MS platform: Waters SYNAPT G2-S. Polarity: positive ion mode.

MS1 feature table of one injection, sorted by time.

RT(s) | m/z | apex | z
71 | 269.057 | 1.2e3 | -
71 | 310.128 | 8.4e2 | -
71 | 214.119 | 7.6e2 | -
74 | 150.055 | 2.8e3 | -
74 | 164.930 | 8.2e2 | -
74 | 182.118 | 5.6e2 | -
74 | 161.980 | 5.5e2 | -
74 | 316.083 | 4.4e2 | -
79 | 273.059 | 2.3e3 | -
79 | 278.007 | 1.4e3 | -
79 | 226.108 | 1.2e3 | -
79 | 142.949 | 7.3e2 | -
79 | 196.964 | 5.9e2 | -
83 | 108.045 | 3.1e3 | -
83 | 365.044 | 2.4e3 | -
83 | 245.064 | 2.1e3 | -
83 | 167.032 | 1.7e3 | -
83 | 199.059 | 1.6e3 | -
83 | 185.092 | 1.4e3 | -
83 | 359.035 | 1.4e3 | -
83 | 144.992 | 9.8e2 | -
83 | 268.078 | 7.6e2 | -
87 | 423.087 | 3.3e3 | -
87 | 251.137 | 2.7e3 | -
87 | 244.061 | 2.5e3 | -
87 | 159.065 | 2.4e3 | -
87 | 429.097 | 2.0e3 | -
87 | 140.082 | 1.8e3 | -
87 | 303.073 | 4.8e2 | -
87 | 324.117 | 4.4e2 | -
91 | 229.069 | 2.0e3 | -
91 | 533.236 | 1.7e3 | -
91 | 113.964 | 1.1e3 | -
91 | 137.988 | 9.2e2 | -
91 | 136.049 | 6.6e2 | -
91 | 195.912 | 6.3e2 | -
94 | 317.086 | 1.7e3 | -
94 | 237.086 | 1.3e3 | -
94 | 190.933 | 5.5e2 | -
99 | 209.092 | 2.6e3 | -
99 | 319.068 | 2.5e3 | -
99 | 292.086 | 2.1e3 | -
99 | 207.023 | 2.0e3 | -
99 | 195.076 | 1.8e3 | -
99 | 339.069 | 1.7e3 | -
103 | 312.130 | 3.3e3 | -
103 | 129.102 | 3.0e3 | -
103 | 197.093 | 2.9e3 | -
103 | 165.066 | 2.4e3 | -
103 | 210.076 | 2.4e3 | -
103 | 100.076 | 2.1e3 | -
103 | 357.079 | 1.6e3 | -
103 | 197.042 | 1.4e3 | -
108 | 204.065 | 1.6e3 | -
111 | 251.102 | 3.2e3 | -
111 | 378.079 | 3.2e3 | -
111 | 351.070 | 3.1e3 | -
111 | 119.049 | 2.8e3 | -
111 | 133.065 | 2.5e3 | -
111 | 224.091 | 2.4e3 | -
111 | 130.087 | 2.3e3 | -
116 | 154.086 | 3.4e3 | -
116 | 244.028 | 3.4e3 | -
116 | 145.065 | 2.9e3 | -
116 | 257.100 | 2.9e3 | -
116 | 256.117 | 2.3e3 | -
116 | 398.150 | 2.1e3 | -
116 | 372.144 | 2.1e3 | -
116 | 242.103 | 2.1e3 | -
120 | 211.108 | 3.0e3 | -
120 | 187.109 | 2.9e3 | -
120 | 178.086 | 2.5e3 | -
120 | 218.081 | 2.3e3 | -
120 | 252.122 | 1.8e3 | -
123 | 151.075 | 3.2e3 | -
123 | 276.084 | 3.2e3 | -
123 | 149.060 | 2.9e3 | -
123 | 286.071 | 2.8e3 | -
123 | 109.065 | 2.1e3 | -
128 | 310.165 | 2.8e3 | -
128 | 443.152 | 2.7e3 | -
128 | 205.084 | 2.5e3 | -
128 | 167.071 | 2.3e3 | -
128 | 440.159 | 2.2e3 | -
132 | 105.070 | 3.0e3 | -
132 | 421.109 | 2.9e3 | -
132 | 161.096 | 2.3e3 | -
132 | 415.156 | 2.3e3 | -
132 | 153.091 | 1.9e3 | -
132 | 442.174 | 1.7e3 | -
137 | 310.129 | 2.9e3 | -
137 | 145.029 | 2.5e3 | -
141 | 351.140 | 3.3e3 | -
141 | 209.079 | 2.9e3 | -
141 | 185.023 | 2.8e3 | -
141 | 173.132 | 2.5e3 | -
141 | 219.100 | 2.1e3 | -
141 | 271.097 | 2.1e3 | -
141 | 369.115 | 1.9e3 | -
141 | 255.120 | 1.8e3 | -
